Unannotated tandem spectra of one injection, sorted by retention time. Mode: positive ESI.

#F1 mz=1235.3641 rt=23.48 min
1200.380:16 1198.729:5 1196.399:3 1186.188:100 1185.114:18 1184.123:6 1177.339:2 1175.781:3 1170.593:4 1092.841:3 1089.800:3 978.187:2 964.391:3 947.885:4 874.224:2 873.397:2 625.370:2 577.214:2 504.137:10 503.049:26 459.517:3 445.166:5 430.041:9 429.106:30 371.100:2 356.181:4 355.156:29 342.023:7 341.061:6 327.004:3 300.105:3 299.066:2 283.183:2 282.265:3 281.070:6 266.901:2

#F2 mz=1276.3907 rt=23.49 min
1259.852:28 1258.536:26 1253.647:35 1249.854:12 1242.514:5 1241.854:11 1237.306:13 1235.443:30 1224.026:4 1217.004:15 1195.789:16 1192.787:6 1189.116:100 1188.184:16 1176.662:44 1149.276:6 1116.102:30 1115.233:5 1101.178:35 1095.916:8 1047.673:12 1026.931:36 960.150:5 893.013:4 857.694:26 836.825:6 745.627:16 517.425:8 430.219:9

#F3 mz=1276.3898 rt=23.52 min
1259.125:84 1241.275:24 1228.191:26 1226.356:49 1223.897:40 1218.036:28 1200.006:78 1187.993:100 1160.111:55 1113.172:39 1100.334:59 1025.280:50 818.183:55 780.593:39 772.589:62 577.295:43 429.445:47

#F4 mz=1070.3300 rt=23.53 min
1053.040:3 1037.448:2 1025.653:4 1015.699:12 1014.890:13 1012.699:4 983.845:3 890.344:2 836.757:3 788.032:3 761.617:3 728.576:8 727.563:100 726.250:2 629.612:3 534.918:4 520.162:4 504.110:9 503.144:4 465.533:6 464.542:19 446.397:13 445.207:19 444.411:7 430.153:6 429.024:14 372.249:7 371.131:25 356.172:6 355.076:13 341.065:11 328.037:4 282.006:9 281.010:8 267.057:4 223.028:2

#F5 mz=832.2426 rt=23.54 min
489.057:2 475.004:2 460.955:2 429.090:5 418.996:3 415.038:23 400.986:12 373.082:1 359.030:18 355.071:100 344.978:7 341.019:27 326.967:7 299.062:29 295.104:2 285.010:19 281.052:48 267.000:11 239.096:12 225.044:15 221.085:47 209.012:2 207.033:6 167.056:3 149.045:27 147.066:10

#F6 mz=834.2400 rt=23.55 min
431.085:7 417.035:14 416.038:5 415.038:16 402.985:10 401.985:7 400.985:9 361.025:6 360.029:8 359.028:13 357.069:60 356.072:47 355.071:100 343.014:15 342.019:13 341.018:27 301.059:15 300.063:9 299.063:38 287.008:6 285.011:22 283.049:20 282.052:22 281.052:61 267.000:12 239.096:16 225.044:25 223.082:17 222.084:17 221.085:67 207.033:6 184.074:29 167.056:7 150.045:5 149.045:42 147.066:18

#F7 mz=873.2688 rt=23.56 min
856.684:30 855.807:18 854.640:53 850.556:13 835.393:6 827.711:7 815.963:12 814.703:18 813.697:100 810.685:8 805.544:16 799.671:8 797.531:39 796.614:44 786.760:5 785.402:6 745.504:7 740.540:6 723.261:12 711.544:33 710.558:17 699.461:12 687.177:8 640.282:9 634.677:10 614.524:7 612.698:9 554.070:14 524.255:11 515.242:6 479.420:12 457.946:9 454.281:12 349.160:8 309.302:65 303.354:5

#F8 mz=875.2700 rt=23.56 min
858.975:23 857.778:74 850.879:12 849.834:24 845.791:79 840.033:100 836.588:24 825.601:23 822.730:31 816.666:34 815.574:74 800.917:24 799.833:53 789.750:35 757.278:11 753.755:13 745.703:22 719.670:16 712.626:11 690.488:42 689.655:30 649.280:8 634.590:16 629.423:16 601.534:32 482.393:32 469.445:62 425.295:12 355.372:30 323.092:31 309.174:28 286.026:25

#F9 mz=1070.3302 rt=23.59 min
1052.650:10 1051.748:10 1037.851:10 1031.753:8 1026.101:7 1014.778:71 1013.730:100 1012.810:15 1011.783:20 1010.657:77 981.913:9 958.725:7 886.591:18 815.643:9 789.533:17 788.616:11 786.422:13 763.499:14 758.858:8 757.803:19 727.435:54 629.669:12 594.819:10 519.138:24 503.143:9 444.882:67 433.483:7 429.062:62 415.131:13 371.149:68 355.093:33 341.003:24 325.066:21 281.115:23 267.011:18 222.898:7

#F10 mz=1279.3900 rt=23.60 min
1262.368:32 1261.650:15 1243.994:30 1238.639:38 1237.699:33 1222.043:24 1219.997:35 1216.974:70 1197.794:21 1194.480:10 1193.774:41 1192.027:86 1190.985:58 1182.679:10 1179.485:64 1161.417:14 1138.145:9 1110.810:10 1102.776:59 1092.025:27 1090.967:32 1073.993:26 1065.124:23 1027.755:14 1023.067:20 990.707:28 953.619:37 835.435:37 668.350:14 429.038:100 283.162:44

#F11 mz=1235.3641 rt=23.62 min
1232.634:16 1217.737:16 1211.209:16 1203.376:16 1201.532:22 1200.259:32 1189.980:17 1187.331:100 1186.504:37 1185.324:25 1178.710:31 1176.881:14 1175.617:15 1167.962:9 1151.936:17 1135.793:13 1119.854:17 1118.185:12 1116.973:11 1108.698:16 1098.127:26 979.966:18 936.777:10 872.420:16 784.602:26 725.117:14 651.345:9 505.462:9 431.000:14 430.202:25 429.131:80 356.112:18 355.158:17 342.832:13 341.072:14 281.244:15

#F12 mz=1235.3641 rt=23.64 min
1218.582:18 1200.185:67 1198.760:12 1196.585:27 1186.323:92 1185.647:100 1184.032:25 1176.917:17 1150.468:68 1146.976:10 1131.631:25 1117.615:43 1085.846:20 1084.790:15 1079.035:40 1073.027:10 1068.596:11 963.589:11 927.770:11 863.953:22 850.533:20 837.413:24 825.438:11 652.246:10 651.337:13 596.188:17 593.088:21 503.102:49 483.922:49 430.077:17 429.143:70 414.000:28 356.248:24 355.221:96 284.058:18 257.132:14

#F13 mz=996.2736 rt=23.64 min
964.330:2 963.312:4 908.245:2 681.230:5 607.212:10 533.124:6 519.198:5 503.124:9 459.262:7 445.095:9 429.177:12 385.120:8 371.100:11 359.014:1 355.060:13 340.999:5 325.037:2 311.091:18 299.038:1 285.006:2 281.051:5 266.983:4 250.993:1 237.041:100 207.023:4

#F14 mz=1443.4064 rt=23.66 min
1409.413:84 1408.694:100 1407.217:12 1405.637:2 1393.227:3 1391.868:3 1267.926:2 1187.327:4 1170.789:8 1112.920:2 1111.208:3 1095.959:2 1036.600:2 948.965:3 760.423:3 725.629:3 577.318:4 519.133:4 505.120:12 504.172:14 503.092:35 445.172:5 431.130:16 430.073:25 429.122:48 371.318:2 369.252:3 360.978:3 357.125:10 356.120:12 355.057:50 343.137:3 342.119:5 340.990:7 326.990:3 325.220:4

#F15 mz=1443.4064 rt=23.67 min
1408.319:100 1407.569:49 1406.604:25 1392.292:5 1391.487:6 1390.310:2 1389.398:2 1386.652:2 1280.853:2 1241.774:2 1170.293:5 1095.675:1 947.756:2 946.354:2 725.634:2 578.125:2 577.046:6 518.858:1 504.111:17 503.165:32 446.116:5 445.172:3 430.077:24 429.108:42 414.964:3 372.192:3 371.085:6 369.159:2 359.055:8 356.139:15 355.098:43 341.970:4 340.914:13 326.934:2 324.968:3 295.967:1

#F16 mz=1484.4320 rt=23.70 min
1466.467:100 1454.251:23 1449.281:45 1427.599:71 1395.409:97 1383.114:99 1261.417:32 1259.447:81 1038.176:16 906.769:81 833.498:58

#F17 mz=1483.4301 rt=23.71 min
1430.106:28 1424.861:80 1383.861:16 1336.505:100 1321.519:69

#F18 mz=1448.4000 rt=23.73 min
1206.217:87 1042.342:88 972.801:93 962.313:90 652.752:93 389.302:93 338.151:100 218.767:81 167.077:86

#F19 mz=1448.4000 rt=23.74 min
1413.256:100 1412.292:26 1411.632:23 507.119:18 432.265:17 431.070:34 356.972:27

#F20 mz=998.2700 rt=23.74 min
359.031:2 357.069:1 356.071:1 355.072:3 342.020:1 341.020:3 313.098:1 312.099:2 311.099:5 299.061:2 282.052:1 281.052:4 239.077:16 238.081:23 237.080:100 225.046:2 224.065:1 223.065:6 221.084:2 207.070:3 207.033:2 184.075:1 163.061:3 149.045:3

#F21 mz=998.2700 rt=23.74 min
966.271:4 965.143:8 609.302:4 608.433:4 607.148:3 535.126:4 534.277:3 519.274:3 505.125:4 504.080:3 503.212:6 461.049:3 460.097:4 459.142:6 447.140:3 446.157:5 445.120:6 431.072:3 430.022:3 429.129:4 385.165:6 373.133:4 372.184:4 371.110:7 357.056:5 356.036:7 355.083:11 343.009:3 341.126:3 313.134:5 312.121:10 310.990:12 281.008:6 239.056:27 238.054:31 237.057:100

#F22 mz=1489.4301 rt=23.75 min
1474.430:100 1473.525:72 1472.624:53 1471.391:27 1470.498:11 1469.336:19 1456.352:62 1453.231:11 1437.115:35 1422.381:19 1408.039:15 1404.219:26 1397.295:9 1385.263:60 1366.456:45 1350.141:18 1346.239:96 1344.977:8 1313.717:13 1311.464:59 1300.283:47 1276.196:56 1231.871:20 1189.940:13 1188.591:41 1175.342:63 1158.367:61 1156.266:29 1154.107:18 1140.223:47 1138.758:22 1051.838:24 1029.087:20 742.401:38 597.344:19 449.168:22

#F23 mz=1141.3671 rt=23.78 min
1124.802:6 1115.009:13 1103.891:38 1098.622:29 1094.891:5 1092.778:37 1086.658:24 1084.904:26 1082.678:51 1060.621:7 1057.703:21 1056.869:29 1054.030:68 1053.071:58 1045.081:16 1042.422:15 954.788:18 904.634:18 876.773:25 873.476:8 835.373:5 832.773:9 813.711:12 811.781:11 801.457:8 798.553:28 797.497:100 783.388:5 754.138:6 740.619:12 726.399:19 712.772:7 665.544:18 529.017:11 490.197:9 296.166:5

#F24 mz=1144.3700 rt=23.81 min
1096.817:3 1086.834:100 1083.999:34 1055.780:6 1039.637:5 968.216:5 966.144:4 902.695:12 883.514:17 877.741:9 844.470:26 814.592:34 799.483:5 775.430:4 710.679:28 668.788:4 574.529:24 537.257:19 518.319:7 342.005:8 282.345:19

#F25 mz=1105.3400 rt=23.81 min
1056.287:100 1055.487:21 1054.086:3 834.331:2 833.160:2 832.006:2 239.082:2 238.121:1 237.068:2

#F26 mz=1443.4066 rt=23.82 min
1426.494:9 1409.502:76 1408.728:100 1407.910:41 1406.988:15 1385.095:11 1359.187:17 1356.238:21 1294.297:7 1267.195:18 1207.869:6 1169.956:17 1148.929:7 1133.110:9 1124.191:9 1111.862:9 1106.193:9 1102.318:5 800.360:11 792.259:8 731.030:19 642.324:8 577.310:11 505.234:5 503.894:9 503.239:25 430.045:11 429.189:50 414.988:6 371.220:11 359.155:7 357.171:6 355.019:46 343.102:6 341.131:24 327.081:8

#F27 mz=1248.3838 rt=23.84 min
1222.742:16 1216.542:15 1212.692:25 1210.691:27 1191.004:100 1189.955:14 1186.400:74 1185.540:41 1184.288:17 1173.945:23 1166.607:31 1164.803:48 1161.054:91 1160.411:71 1153.662:19 1111.960:25 1104.702:19 1102.942:27 1099.781:17 1092.970:40 1086.991:63 1036.081:18 1026.155:16 937.528:30 901.717:26 797.506:16 652.027:17 605.504:21 578.039:33 537.000:21 504.131:30 503.150:36 430.213:38 429.155:34 356.186:23 341.028:18

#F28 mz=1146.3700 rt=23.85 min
1136.857:46 1130.385:43 1127.963:39 1126.514:14 1111.102:53 1108.769:15 1102.783:30 1099.705:13 1097.360:16 1096.573:48 1088.913:68 1087.903:57 1085.716:12 1083.883:26 1071.917:26 1061.828:100 1058.915:88 1057.977:41 1046.931:18 1013.935:19 982.096:20 925.448:21 891.458:27 879.462:14 828.799:17 812.675:15 803.702:21 787.567:18 762.615:17 756.653:19 742.964:33 640.148:16 561.373:31 496.409:25 443.093:14 375.181:15

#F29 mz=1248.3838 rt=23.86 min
1240.554:36 1231.028:37 1230.036:48 1218.107:23 1212.728:21 1211.891:13 1190.863:36 1189.871:51 1188.644:59 1185.339:52 1163.243:32 1160.059:100 1158.915:13 1125.288:13 1112.604:14 1104.044:13 1086.066:34 1080.697:13 1052.667:15 1042.742:22 1035.096:16 1026.102:35 991.329:16 963.515:37 951.966:15 927.925:11 920.125:14 904.022:15 885.579:12 809.524:22 651.674:17 503.126:36 445.307:17 429.119:30 355.193:20 340.852:14

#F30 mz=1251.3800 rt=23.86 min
1249.609:20 1233.875:15 1232.772:30 1219.155:34 1215.690:34 1214.605:23 1213.809:20 1212.687:20 1211.829:25 1202.220:100 1193.373:60 1191.895:25 1190.645:56 1188.321:26 1176.648:21 1172.210:18 1164.111:18 1156.108:42 1092.235:15 1086.943:24 1029.433:18 997.917:16 967.800:23 912.520:15 759.067:27 758.459:19 757.334:29 652.658:31 597.408:21 573.161:17 535.034:16 505.432:17 447.189:17 430.069:38 344.358:15 341.063:41

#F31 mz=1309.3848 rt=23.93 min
1292.845:3 1277.222:3 1275.326:19 1274.342:10 1261.192:100 1260.547:42 1259.604:18 1248.126:3 1245.126:3 1221.955:6 1133.346:3 1087.877:4 1039.252:6 1023.062:4 949.232:2 727.404:3 579.102:3 519.134:3 505.098:9 504.090:16 503.047:15 446.222:3 431.013:11 430.112:15 429.099:37 371.182:8 357.172:12 356.164:15 354.978:31 343.141:3 342.020:12 341.038:8 327.140:4 301.122:3 282.078:3 281.034:4

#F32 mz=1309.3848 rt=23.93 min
1274.409:32 1273.711:9 1260.279:100 1259.332:50 1258.390:11 1257.776:4 1243.141:4 1242.076:3 1221.980:2 1221.003:4 1150.874:2 1020.833:3 947.686:2 814.068:3 726.347:3 725.587:4 652.111:2 593.181:2 578.042:6 577.134:4 504.071:16 503.266:16 430.182:20 429.089:33 415.068:2 372.208:3 370.973:6 358.956:3 356.183:14 355.174:48 340.966:11 325.077:4 296.118:2 282.204:2 280.953:12 267.917:2

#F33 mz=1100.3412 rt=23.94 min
1082.957:2 1052.281:100 1051.593:18 1050.576:5 1038.311:2 1013.019:3 830.122:4 756.452:3 755.314:2 681.388:2 534.750:2 311.083:1 237.999:1 237.181:5

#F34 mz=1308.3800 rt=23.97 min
1273.212:29 1272.199:9 1259.240:100 1258.447:50 1257.415:20 1249.803:2 1248.915:5 1247.957:3 1243.423:4 1242.749:5 1220.802:2 1219.968:10 1057.139:3 1037.045:3 1021.160:5 1013.124:4 946.416:4 944.142:3 799.051:4 744.194:3 741.865:2 651.042:3 577.077:21 503.061:34 445.220:7 429.111:67 414.999:5 371.238:3 356.043:3 355.024:46 341.103:16 327.015:2 325.068:4 281.733:2 281.006:12 267.170:3

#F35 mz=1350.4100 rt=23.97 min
1333.432:15 1324.467:100 1315.177:34 1231.049:36 1205.049:21 1180.324:11 1131.013:60 1111.871:17 977.649:11 863.745:64 728.297:29 429.102:32 280.997:16

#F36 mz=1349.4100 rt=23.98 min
1331.735:51 1330.920:14 1330.260:6 1314.434:35 1311.685:16 1302.606:20 1301.818:8 1298.960:18 1292.111:23 1291.192:24 1289.234:33 1287.611:100 1277.813:26 1273.860:13 1264.596:8 1263.768:9 1234.513:38 1207.266:6 1186.694:41 1175.900:11 1147.697:28 1102.821:9 1096.017:14 1036.955:11 1019.039:22 914.900:18 903.375:7 858.283:15 798.848:13 797.662:12 787.943:32 763.475:13 698.172:4 667.643:7 533.175:17 412.143:7

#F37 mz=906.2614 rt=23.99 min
534.971:1 489.058:3 475.005:5 460.954:2 429.090:31 418.997:5 415.038:20 400.986:18 373.081:1 359.030:54 355.071:100 344.978:6 343.000:1 341.019:85 339.041:1 326.967:6 324.988:3 299.063:34 295.104:5 285.011:26 283.030:1 281.052:52 268.979:1 267.000:15 239.096:19 225.044:33 223.065:1 221.085:71 209.012:3 207.033:13 167.056:4 149.045:41 147.066:14

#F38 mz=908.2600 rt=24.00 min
431.088:22 430.091:17 429.090:26 417.037:12 416.039:9 415.038:16 402.984:13 400.985:16 361.027:27 360.030:26 359.030:56 357.069:52 356.072:47 355.071:95 343.017:44 342.020:40 341.019:91 301.061:12 300.063:13 299.063:37 287.008:11 286.011:11 285.011:31 283.050:22 282.053:22 281.052:64 267.000:19 239.096:27 226.044:11 225.044:49 223.081:18 222.086:24 221.085:100 207.033:18 149.045:67 147.066:21

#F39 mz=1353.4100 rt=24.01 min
1336.014:42 1334.795:14 1304.936:87 1302.894:36 1301.976:24 1296.167:100 1294.598:53 1276.228:22 1265.070:24 1263.258:68 1204.047:33 1190.765:31 1184.990:11 1179.798:34 1131.004:59 1006.480:27 847.895:48 609.690:84 585.443:82

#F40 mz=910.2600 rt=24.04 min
431.087:35 430.093:17 417.034:19 402.985:22 362.026:19 361.026:51 360.031:36 359.033:43 358.069:38 357.068:100 356.071:59 355.070:70 345.013:20 344.017:28 343.016:94 342.019:58 341.019:63 301.060:30 300.063:18 299.063:33 287.007:23 285.010:27 283.049:40 282.052:40 281.052:54 239.096:29 227.040:24 226.044:23 225.043:47 223.081:45 222.086:39 221.085:100 207.033:21 151.042:25 149.045:80 147.066:21

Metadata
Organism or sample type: Homo sapiens
Mass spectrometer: LTQ Velos ETD
Sample: method: LC-MS/MS lipidomics, positive mode; material: cerebrospinal fluid; clinical group: reference population, no known metabolic disease
Study: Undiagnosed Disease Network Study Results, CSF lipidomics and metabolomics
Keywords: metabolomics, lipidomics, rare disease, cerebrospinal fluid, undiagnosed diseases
